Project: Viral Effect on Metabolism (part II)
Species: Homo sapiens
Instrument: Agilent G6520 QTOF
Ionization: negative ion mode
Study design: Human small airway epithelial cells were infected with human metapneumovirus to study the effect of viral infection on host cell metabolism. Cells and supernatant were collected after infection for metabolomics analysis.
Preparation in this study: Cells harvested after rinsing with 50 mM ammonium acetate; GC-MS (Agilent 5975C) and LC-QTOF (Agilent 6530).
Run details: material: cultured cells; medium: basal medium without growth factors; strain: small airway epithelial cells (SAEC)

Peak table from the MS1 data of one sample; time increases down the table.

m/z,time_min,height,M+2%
727.186,2.11,3.3e3,-
743.168,2.11,2.7e3,-
337.329,2.11,2.1e3,-
366.108,2.11,1.6e3,-
508.883,2.11,1.5e3,-
765.153,2.11,1.1e3,-
247.169,2.12,2.4e3,-
543.155,2.12,2.4e3,-
85.030,2.12,2.3e3,-
359.166,2.12,2.0e3,-
129.091,2.12,1.5e3,-
413.198,2.12,1.5e3,-
344.116,2.12,1.5e3,-
221.092,2.12,1.3e3,-
221.159,2.14,2.9e3,-
247.171,2.14,2.1e3,-
279.125,2.14,1.9e3,-
225.089,2.14,1.8e3,-
115.040,2.14,1.6e3,-
390.813,2.14,1.1e3,-
329.157,2.16,2.8e3,-
521.170,2.16,2.2e3,-
101.024,2.16,1.9e3,-
209.074,2.16,1.9e3,-
344.170,2.16,1.8e3,-
135.046,2.16,1.4e3,-
170.028,2.16,1.2e3,-
401.054,2.17,3.1e3,-
269.247,2.17,2.2e3,-
279.231,2.17,1.7e3,-
365.264,2.17,1.7e3,-
691.973,2.17,1.2e3,-
1031.981,2.17,1.2e3,-
269.116,2.17,1.0e3,-
285.269,2.17,1.0e3,-
958.971,2.17,9.8e2,-
227.109,2.19,3.1e3,-
481.201,2.19,1.5e3,-
352.855,2.19,1.4e3,-
319.149,2.19,1.2e3,-
399.070,2.21,3.6e3,-
415.040,2.21,1.1e3,-
235.179,2.22,2.6e3,-
71.014,2.22,2.2e3,-
212.075,2.22,1.9e3,-
354.853,2.22,1.3e3,-
529.159,2.22,1.3e3,-
388.814,2.22,1.2e3,-
380.081,2.24,2.8e3,-
134.047,2.24,2.4e3,-
339.196,2.24,1.4e3,-
706.994,2.24,1.1e3,-
123.044,2.24,1.1e3,-
727.992,2.24,1.0e3,-
347.009,2.24,9.9e2,-
671.464,2.26,2.7e3,-
805.585,2.26,2.5e3,-
777.565,2.26,2.2e3,-
337.235,2.26,2.1e3,-
758.564,2.26,2.0e3,-
831.597,2.26,1.7e3,-
202.055,2.26,1.6e3,-
684.598,2.26,1.6e3,-
774.545,2.26,1.5e3,-
750.539,2.26,1.4e3,-
866.008,2.26,1.3e3,-
1008.034,2.26,1.0e3,-
1030.613,2.26,9.8e2,-
780.571,2.27,3.5e3,-
997.013,2.27,3.3e3,-
186.974,2.27,2.6e3,-
867.003,2.27,2.5e3,-
882.995,2.27,2.4e3,-
311.170,2.27,2.2e3,-
673.480,2.27,2.0e3,-
1015.984,2.27,2.0e3,-
972.601,2.27,1.9e3,-
756.552,2.27,1.7e3,-
645.449,2.27,1.6e3,-
826.533,2.27,1.6e3,-
127.002,2.27,1.3e3,-
701.545,2.27,1.2e3,-
283.027,2.27,1.2e3,-
112.985,2.27,1.2e3,-
753.541,2.27,1.2e3,-
784.575,2.27,1.1e3,-
297.151,2.27,1.1e3,-
744.563,2.27,1.0e3,-
783.004,2.27,1.0e3,-
1055.627,2.27,9.9e2,-
285.058,2.32,2.5e3,-
219.185,2.32,1.9e3,-
193.063,2.32,1.7e3,-
239.080,2.32,1.7e3,-
155.954,2.32,1.4e3,-
197.003,2.32,1.2e3,-
168.974,2.32,1.1e3,-
149.001,2.32,1.1e3,-
241.227,2.32,1.0e3,-
136.944,2.34,3.4e3,-
59.019,2.34,3.2e3,-
705.231,2.34,2.7e3,-
380.099,2.34,2.7e3,-
538.535,2.34,2.5e3,-
85.035,2.34,1.8e3,-
648.650,2.34,1.7e3,-
233.056,2.34,1.6e3,-
71.018,2.34,1.3e3,-
116.934,2.36,3.6e3,-
121.036,2.36,2.3e3,-
134.054,2.36,2.1e3,-
281.261,2.36,1.9e3,-
173.965,2.36,1.7e3,-
101.030,2.36,1.6e3,-
402.147,2.36,1.4e3,-
388.168,2.36,1.4e3,-
344.126,2.36,1.2e3,-
291.112,2.36,1.1e3,-
822.588,2.37,3.1e3,-
832.618,2.37,2.0e3,-
135.978,2.37,1.0e3,-
659.521,2.39,1.3e3,-
115.083,2.39,1.2e3,-
880.605,2.39,1.2e3,-
730.559,2.41,3.7e3,-
796.582,2.41,3.2e3,-
808.631,2.41,2.4e3,-
843.618,2.41,2.4e3,-
828.606,2.41,2.1e3,-
643.474,2.41,1.9e3,-
833.632,2.41,1.6e3,-
757.585,2.41,1.3e3,-
734.538,2.42,3.4e3,-
760.565,2.42,3.3e3,-
269.249,2.42,3.0e3,-
758.575,2.42,2.9e3,-
815.565,2.42,1.5e3,-
299.118,2.42,1.4e3,-
265.160,2.44,3.6e3,-
746.522,2.44,3.2e3,-
735.540,2.44,2.6e3,-
278.175,2.44,2.1e3,-
581.365,2.44,2.1e3,-
365.265,2.44,1.6e3,-
771.567,2.44,1.3e3,-
1015.985,2.44,1.2e3,-
347.010,2.44,1.1e3,-
972.604,2.44,1.1e3,-
253.075,2.46,3.4e3,-
844.947,2.46,2.8e3,-
894.944,2.46,2.6e3,-
433.294,2.46,2.1e3,-
407.278,2.46,1.5e3,-
296.082,2.47,2.2e3,-
183.010,2.47,1.2e3,-
1092.658,2.47,1.1e3,-
356.102,2.49,3.1e3,-
729.560,2.49,3.0e3,-
720.497,2.51,2.7e3,-
1064.629,2.51,1.4e3,-
388.816,2.51,1.2e3,-
367.104,2.52,1.7e3,-
130.991,2.52,1.4e3,-
675.506,2.52,1.1e3,-
385.072,2.54,3.1e3,-
131.033,2.54,1.1e3,-
212.074,2.54,1.1e3,-
670.480,2.56,2.9e3,-
727.187,2.56,2.0e3,-
185.153,2.56,1.2e3,-
644.464,2.57,2.8e3,-
1056.624,2.57,2.6e3,-
718.528,2.57,2.4e3,-
1030.606,2.57,1.5e3,-
703.540,2.57,1.5e3,-
352.856,2.57,1.3e3,-
646.477,2.57,1.1e3,-
661.459,2.57,1.0e3,-
386.817,2.57,1.0e3,-
1014.614,2.59,3.5e3,-
660.459,2.59,3.3e3,29
401.055,2.59,3.1e3,-
194.079,2.59,1.7e3,-
706.994,2.59,1.3e3,-
1028.593,2.59,1.0e3,-
1040.629,2.61,2.3e3,-
381.067,2.61,1.1e3,-
844.946,2.62,2.7e3,-
741.183,2.62,1.5e3,-
732.517,2.62,1.0e3,-
794.949,2.64,3.7e3,-
286.103,2.64,1.8e3,-
1015.618,2.64,1.8e3,-
743.167,2.64,1.7e3,-
1094.675,2.64,1.4e3,51
181.069,2.64,1.2e3,-
244.989,2.64,1.1e3,-
744.952,2.66,3.6e3,-
1068.658,2.66,3.1e3,-
1084.655,2.66,3.0e3,55
